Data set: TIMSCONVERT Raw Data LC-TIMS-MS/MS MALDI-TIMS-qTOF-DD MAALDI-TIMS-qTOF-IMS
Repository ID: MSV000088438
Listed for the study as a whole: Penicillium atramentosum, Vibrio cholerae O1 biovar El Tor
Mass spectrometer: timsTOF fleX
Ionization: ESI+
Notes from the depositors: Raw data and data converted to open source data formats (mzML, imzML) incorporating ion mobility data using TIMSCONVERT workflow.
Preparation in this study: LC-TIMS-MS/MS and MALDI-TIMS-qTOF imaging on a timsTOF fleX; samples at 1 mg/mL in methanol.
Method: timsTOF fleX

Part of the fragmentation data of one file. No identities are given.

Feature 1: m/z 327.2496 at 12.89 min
326.276 [163], 327.145 [193], 327.219 [236], 327.242 [309], 327.256 [276]
327.259 [1000], 327.262 [728]

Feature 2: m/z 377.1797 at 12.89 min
208.895 [125], 377.177 [1000], 377.183 [365]

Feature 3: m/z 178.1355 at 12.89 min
110.072 [124], 110.081 [107], 120.084 [85], 121.087 [61], 134.084 [149]
135.015 [96], 178.134 [225], 178.136 [1000], 178.138 [599]

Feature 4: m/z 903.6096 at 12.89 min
101.098 [148], 102.069 [217], 103.078 [162], 113.062 [162], 113.134 [123]
115.079 [261], 115.111 [134], 115.113 [148], 115.114 [1000], 115.116 [263]
129.096 [265], 133.089 [156], 145.128 [123], 173.156 [204], 173.158 [403]
173.160 [148], 214.158 [152], 364.783 [117], 365.272 [150], 760.852 [156]
837.237 [184], 847.249 [113], 849.578 [184], 850.891 [154], 901.128 [152]
901.143 [172], 901.152 [164], 901.266 [186], 901.631 [158], 901.636 [219]
901.646 [506], 901.650 [249], 901.655 [204], 901.660 [117], 903.616 [188]
903.621 [298]

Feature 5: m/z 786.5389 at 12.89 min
105.072 [275], 115.113 [354], 115.114 [335], 117.095 [709], 124.084 [390]
129.090 [291], 131.071 [335], 131.073 [386], 131.089 [378], 147.121 [307]
147.132 [283], 151.148 [351], 173.156 [514], 173.160 [315], 177.119 [291]
301.221 [386], 356.787 [315], 386.306 [406], 446.297 [311], 488.084 [438]
565.057 [307], 686.946 [375], 769.963 [359], 781.211 [351], 783.527 [303]
784.072 [410], 784.558 [287], 784.567 [1000], 784.572 [287], 784.576 [291]
786.534 [359], 786.538 [733], 786.547 [598]

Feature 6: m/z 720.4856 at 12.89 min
101.088 [742], 103.075 [867], 117.093 [658], 133.089 [917], 134.093 [666]
144.081 [875], 177.115 [666], 375.258 [967], 415.245 [1000], 462.329 [725]
479.004 [716], 526.883 [650], 566.402 [792], 718.136 [683], 718.145 [917]
718.149 [858], 718.467 [825], 718.475 [692], 718.479 [733], 718.509 [825]
718.801 [792], 718.814 [758], 718.835 [941], 718.840 [858], 720.476 [950]
720.489 [692]

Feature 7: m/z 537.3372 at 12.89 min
98.039 [182], 122.099 [76], 471.247 [85], 523.316 [76], 537.337 [835]
537.345 [1000]

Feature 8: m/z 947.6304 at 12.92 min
101.098 [320], 115.111 [417], 115.113 [471], 115.114 [806], 115.116 [335]
115.118 [456], 127.071 [510], 131.093 [558], 133.087 [369], 133.091 [388]
159.141 [1000], 173.156 [922], 175.135 [350], 189.116 [350], 233.203 [214]
339.728 [534], 675.365 [180], 703.475 [223], 768.052 [325], 895.284 [466]
940.956 [350], 941.514 [204], 941.528 [223], 941.955 [447], 942.522 [296]
945.144 [340], 945.154 [194], 945.159 [272], 945.164 [869], 945.183 [214]
945.285 [320], 945.654 [330], 945.659 [646], 945.664 [219], 945.674 [219]
945.683 [228]

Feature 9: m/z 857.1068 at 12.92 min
100.121 [495], 103.078 [500], 103.079 [434], 109.078 [443], 111.119 [769]
111.121 [580], 115.075 [538], 133.085 [448], 133.089 [538], 147.103 [557]
159.119 [656], 177.108 [495], 213.111 [542], 278.223 [453], 297.756 [476]
424.324 [410], 731.508 [509], 753.976 [439], 814.878 [453], 818.532 [552]
823.232 [410], 837.891 [627], 842.114 [486], 842.605 [439], 842.614 [495]
843.610 [764], 845.084 [722], 845.576 [462], 845.585 [576], 850.094 [580]
851.606 [425], 854.629 [656], 854.638 [599], 855.142 [523], 857.112 [580]
857.116 [1000]

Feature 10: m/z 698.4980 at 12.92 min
97.102 [101], 111.046 [82], 111.048 [56], 119.085 [179], 119.087 [1000]
119.088 [673], 119.090 [195], 119.924 [29], 120.091 [183], 120.092 [85]
121.095 [67], 135.083 [32], 200.975 [73], 507.406 [72], 579.353 [77]
587.318 [40], 603.451 [40], 617.456 [46], 617.460 [42], 617.468 [26]
619.456 [40], 664.359 [79], 681.469 [220], 681.473 [341], 681.477 [150]
681.482 [63], 681.486 [50], 681.490 [141], 681.506 [31], 682.480 [115]
682.493 [37], 683.484 [92], 696.522 [44], 698.504 [86]

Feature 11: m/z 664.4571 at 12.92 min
103.039 [279], 133.089 [421], 145.126 [325], 147.117 [283], 147.919 [50]
362.297 [258], 435.233 [142], 547.403 [233], 574.199 [62], 603.311 [254]
606.428 [329], 647.438 [188], 662.495 [117], 664.461 [1000]

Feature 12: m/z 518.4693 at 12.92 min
198.149 [49], 198.153 [66], 198.158 [52], 211.183 [198], 213.190 [65]
233.162 [66], 383.234 [35], 383.318 [81], 412.342 [13], 413.508 [59]
459.296 [13], 485.364 [29], 501.476 [94], 518.462 [143], 518.465 [233]
518.469 [557], 518.472 [1000]

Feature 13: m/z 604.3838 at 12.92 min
101.061 [192], 121.064 [302], 123.044 [194], 163.072 [229], 163.080 [150]
177.129 [364], 178.134 [150], 207.103 [324], 207.110 [142], 208.112 [187]
253.086 [145], 263.165 [581], 263.170 [374], 264.168 [162], 367.193 [122]
420.216 [87], 426.298 [172], 475.228 [177], 475.303 [155], 476.244 [97]
531.299 [312], 537.169 [165], 553.297 [160], 602.407 [115], 604.383 [1000]

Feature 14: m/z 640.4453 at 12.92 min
113.134 [200], 115.118 [179], 131.089 [229], 133.091 [183], 143.108 [232]
157.106 [179], 173.158 [177], 207.128 [259], 214.162 [223], 304.869 [211]
324.224 [301], 341.776 [216], 342.285 [200], 366.276 [271], 377.815 [177]
405.253 [216], 415.326 [239], 473.366 [213], 483.854 [204], 621.456 [165]
630.954 [186], 634.480 [197], 635.121 [236], 635.794 [392], 636.747 [261]
637.437 [172], 638.435 [200], 638.439 [163], 638.471 [190], 638.475 [232]
638.483 [195], 640.445 [1000], 640.449 [654]

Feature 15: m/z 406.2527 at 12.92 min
103.055 [55], 119.090 [29], 119.092 [81], 123.118 [20], 124.124 [124]
168.099 [84], 196.947 [18], 391.354 [33], 406.249 [208], 406.252 [246]
406.255 [583], 406.258 [1000]

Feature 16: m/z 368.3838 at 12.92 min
100.114 [284], 128.144 [182], 131.172 [313], 202.247 [156], 368.387 [1000]

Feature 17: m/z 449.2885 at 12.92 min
156.066 [100], 380.236 [183], 417.296 [93], 418.190 [57], 430.301 [76]
449.283 [140], 449.286 [437], 449.290 [1000], 449.293 [793]

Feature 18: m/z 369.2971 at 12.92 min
96.090 [143], 119.087 [128], 150.130 [19], 227.128 [128], 227.137 [117]
270.317 [122], 369.294 [252], 369.297 [757], 369.300 [1000]

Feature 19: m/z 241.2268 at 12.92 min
101.262 [200], 111.118 [1000], 241.229 [382]

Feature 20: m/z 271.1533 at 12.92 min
103.076 [166], 108.508 [45], 271.154 [1000]

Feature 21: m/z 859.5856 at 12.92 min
97.104 [287], 101.060 [291], 104.078 [298], 109.103 [266], 115.113 [294]
115.114 [291], 117.093 [381], 117.095 [266], 127.151 [270], 133.087 [488]
143.091 [322], 147.103 [467], 157.108 [260], 173.154 [266], 199.098 [318]
250.188 [253], 271.255 [554], 290.245 [308], 344.754 [367], 392.944 [363]
821.532 [273], 853.923 [294], 857.112 [605], 857.126 [280], 857.588 [284]
857.607 [481], 857.612 [650], 857.616 [491], 857.621 [1000], 857.625 [433]
857.871 [315], 859.580 [464], 859.584 [349], 859.589 [349], 859.593 [599]
859.598 [308]

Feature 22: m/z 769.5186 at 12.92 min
101.098 [345], 103.076 [1000], 103.079 [224], 115.113 [454], 115.114 [376]
115.116 [312], 117.091 [237], 117.098 [412], 118.094 [224], 129.090 [271]
132.092 [234], 133.087 [265], 133.089 [456], 133.091 [322], 161.119 [250]
249.200 [232], 269.727 [348], 330.242 [338], 402.949 [304], 426.958 [232]
430.334 [245], 521.849 [258], 572.916 [214], 659.907 [240], 695.484 [242]
763.508 [245], 767.535 [276], 767.886 [214], 769.511 [325], 769.529 [436]

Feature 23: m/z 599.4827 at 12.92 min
145.105 [234], 151.100 [256], 200.151 [37], 200.236 [732], 201.244 [366]
430.131 [103], 597.480 [227], 597.522 [311], 599.490 [1000]

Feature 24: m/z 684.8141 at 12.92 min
101.098 [315], 115.113 [612], 115.114 [315], 115.118 [201], 117.093 [463]
158.964 [191], 185.136 [330], 232.190 [214], 259.168 [189], 262.210 [228]
262.717 [220], 286.205 [214], 328.266 [237], 344.240 [299], 355.940 [249]
406.768 [216], 429.757 [199], 447.332 [191], 481.837 [189], 537.381 [257]
682.943 [212], 684.823 [1000]

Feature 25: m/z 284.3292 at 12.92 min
99.081 [975], 186.224 [846], 187.228 [500], 241.278 [1000]

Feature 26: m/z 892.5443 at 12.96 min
99.081 [388], 105.069 [448], 105.070 [492], 105.072 [209], 105.074 [198]
106.075 [254], 115.116 [369], 115.119 [190], 121.068 [265], 133.087 [802]
133.089 [1000], 133.091 [332], 142.168 [104], 147.082 [127], 149.096 [265]
149.100 [261], 165.117 [373], 173.116 [347], 221.142 [131], 227.201 [280]
227.204 [392], 227.209 [134], 255.223 [302], 255.230 [414], 255.235 [280]
256.246 [190], 348.248 [336], 404.804 [90], 410.858 [183], 607.483 [202]
846.499 [194], 892.534 [944], 892.539 [470], 892.544 [466], 892.549 [265]
892.553 [123]

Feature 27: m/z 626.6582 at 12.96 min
100.115 [50], 121.090 [91], 130.161 [88], 534.594 [73], 626.655 [456]
626.659 [1000], 626.663 [871], 626.667 [355]

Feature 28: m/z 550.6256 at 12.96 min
550.376 [23], 550.491 [17], 550.598 [69], 550.632 [1000], 550.691 [135]

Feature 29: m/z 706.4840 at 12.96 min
103.076 [1000], 115.077 [448], 115.113 [680], 123.089 [420], 133.091 [439]
279.701 [406], 300.878 [453], 318.203 [462], 330.733 [391], 373.286 [425]
381.779 [387], 389.918 [429], 444.852 [448], 459.286 [519], 472.836 [542]
473.964 [420], 533.327 [377], 589.407 [382], 691.925 [490], 700.147 [401]
700.486 [396], 704.150 [613], 704.167 [958], 704.171 [510], 704.200 [434]
704.448 [443], 704.506 [849], 704.838 [434], 704.842 [411], 706.483 [429]

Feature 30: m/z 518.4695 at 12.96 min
98.086 [22], 211.185 [131], 213.187 [159], 213.190 [112], 453.173 [118]
460.330 [129], 501.504 [43], 518.465 [467], 518.469 [1000], 518.472 [598]
518.476 [151]
